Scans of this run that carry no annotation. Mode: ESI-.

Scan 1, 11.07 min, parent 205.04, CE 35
strong (>30%): 110.93 172.84
medium (5-30%): 111.96 143.03
weak (<5%): 86.97 130.98 158.74 173.95

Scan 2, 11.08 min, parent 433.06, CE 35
strong (>30%): 204.99 347.81 400.82
medium (5-30%): 172.93 190.94 206.05 315.10 348.85 401.81 414.94

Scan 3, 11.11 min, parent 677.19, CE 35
strong (>30%): 515.03
medium (5-30%): 352.99 516.13
weak (<5%): 323.00 354.10 454.99 556.99 558.09

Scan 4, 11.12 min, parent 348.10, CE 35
strong (>30%): 207.00 304.05
medium (5-30%): 290.85 305.02
weak (<5%): 208.08 218.87 278.90 280.98 301.07 303.00

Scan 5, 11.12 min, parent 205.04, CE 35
strong (>30%): 110.90 172.92
medium (5-30%): 111.98 143.00
weak (<5%): 86.95 130.95 159.16 160.98 173.98

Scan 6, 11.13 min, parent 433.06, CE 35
strong (>30%): 204.92 347.81 400.87
medium (5-30%): 190.97 207.05 304.07 315.11 348.91 364.91 402.01

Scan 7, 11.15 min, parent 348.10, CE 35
strong (>30%): 206.94 304.01
medium (5-30%): 290.91 305.05
weak (<5%): 208.07 228.99 278.84 302.89 329.00

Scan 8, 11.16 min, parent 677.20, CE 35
strong (>30%): 515.08
medium (5-30%): 353.01 516.12
weak (<5%): 323.05 485.04 503.25 556.95 557.99 629.82 630.72

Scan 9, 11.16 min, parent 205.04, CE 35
strong (>30%): 110.90 172.85
medium (5-30%): 111.98 142.98
weak (<5%): 87.06 118.99 130.93 158.81 173.95 186.89

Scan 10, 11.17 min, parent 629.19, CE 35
strong (>30%): 513.11 514.09
medium (5-30%): 509.20 515.15 582.91 583.88 611.00 612.07
weak (<5%): 393.06 510.82

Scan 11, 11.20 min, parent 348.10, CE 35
strong (>30%): 207.02 303.97
medium (5-30%): 290.84 304.98
weak (<5%): 208.07 218.97 278.97 302.21

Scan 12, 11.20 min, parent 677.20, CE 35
strong (>30%): 515.01
medium (5-30%): 353.00 516.13
weak (<5%): 454.89 485.13 557.23 559.11 629.69 630.69 631.50

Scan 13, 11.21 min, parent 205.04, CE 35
strong (>30%): 110.92 172.93
medium (5-30%): 142.87 173.94
weak (<5%): 112.01 118.91 130.90 158.83 160.03 160.98

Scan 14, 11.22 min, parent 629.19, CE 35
strong (>30%): 513.06 514.14
medium (5-30%): 393.10 470.00 494.94 509.12 515.21 583.08 611.07 612.00

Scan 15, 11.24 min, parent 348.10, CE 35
strong (>30%): 206.99 303.96
medium (5-30%): 290.83 305.12
weak (<5%): 207.97 218.93 278.92 280.94

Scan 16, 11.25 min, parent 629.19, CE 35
strong (>30%): 513.10 514.10
medium (5-30%): 393.13 515.24 582.90 611.13
weak (<5%): 287.08 510.12 581.83 612.10

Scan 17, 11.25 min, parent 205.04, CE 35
strong (>30%): 110.88 172.90
medium (5-30%): 142.97 173.97
weak (<5%): 86.95 111.94 130.91 158.96 160.99 186.91

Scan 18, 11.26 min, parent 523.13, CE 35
strong (>30%): 464.87 478.99
medium (5-30%): 404.89 455.99 462.34 466.64 475.42 476.05 476.68 477.63

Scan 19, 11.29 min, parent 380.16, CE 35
strong (>30%): 146.05 308.07 362.13
medium (5-30%): 217.99 290.03 302.12 309.13 334.94 361.39 363.11

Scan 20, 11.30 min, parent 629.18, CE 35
strong (>30%): 513.02 514.01
medium (5-30%): 393.04 465.17 470.18 515.09 581.83 610.97 612.05
weak (<5%): 582.72

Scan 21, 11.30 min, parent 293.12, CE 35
strong (>30%): 88.94 100.85 112.94 118.93 131.01 218.95 274.96
medium (5-30%): 223.80 246.08 248.81

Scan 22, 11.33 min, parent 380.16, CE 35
strong (>30%): 145.99 308.07 362.02
medium (5-30%): 218.09 290.15 302.21 309.17 363.03
weak (<5%): 147.06 335.05

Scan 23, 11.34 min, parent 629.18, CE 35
strong (>30%): 513.13 514.16
medium (5-30%): 393.06 465.25 495.00 509.02 515.20 582.38 583.33 611.17

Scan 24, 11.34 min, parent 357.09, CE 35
strong (>30%): 280.07 288.85 339.02
medium (5-30%): 209.03 287.73 289.82 310.91 311.82 312.83 313.86

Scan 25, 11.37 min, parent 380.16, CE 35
strong (>30%): 145.95 308.01 362.05
medium (5-30%): 146.91 218.04 248.04 290.14 302.17 308.99 363.04

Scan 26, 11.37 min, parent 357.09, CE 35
strong (>30%): 280.17 288.88 339.04
medium (5-30%): 209.05 287.71 311.09 312.38 313.10 340.07
weak (<5%): 289.85

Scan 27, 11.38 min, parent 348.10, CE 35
strong (>30%): 206.95 304.01
medium (5-30%): 290.82 305.03
weak (<5%): 208.05 218.90 278.97 280.94 301.08 303.00

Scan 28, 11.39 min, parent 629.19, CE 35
strong (>30%): 513.13 514.11
medium (5-30%): 393.16 508.92 509.85 512.29 515.17 581.88 583.94 611.16

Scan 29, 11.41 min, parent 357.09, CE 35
strong (>30%): 209.01 279.91 288.69 339.02
medium (5-30%): 280.95 298.71 312.56 313.19 322.95 340.10

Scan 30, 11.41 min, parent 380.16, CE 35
strong (>30%): 146.01 308.13 362.08
medium (5-30%): 248.00 290.21 302.06 309.03 363.15
weak (<5%): 147.00 200.01

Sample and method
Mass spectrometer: Thermo Scientific LTQ FT
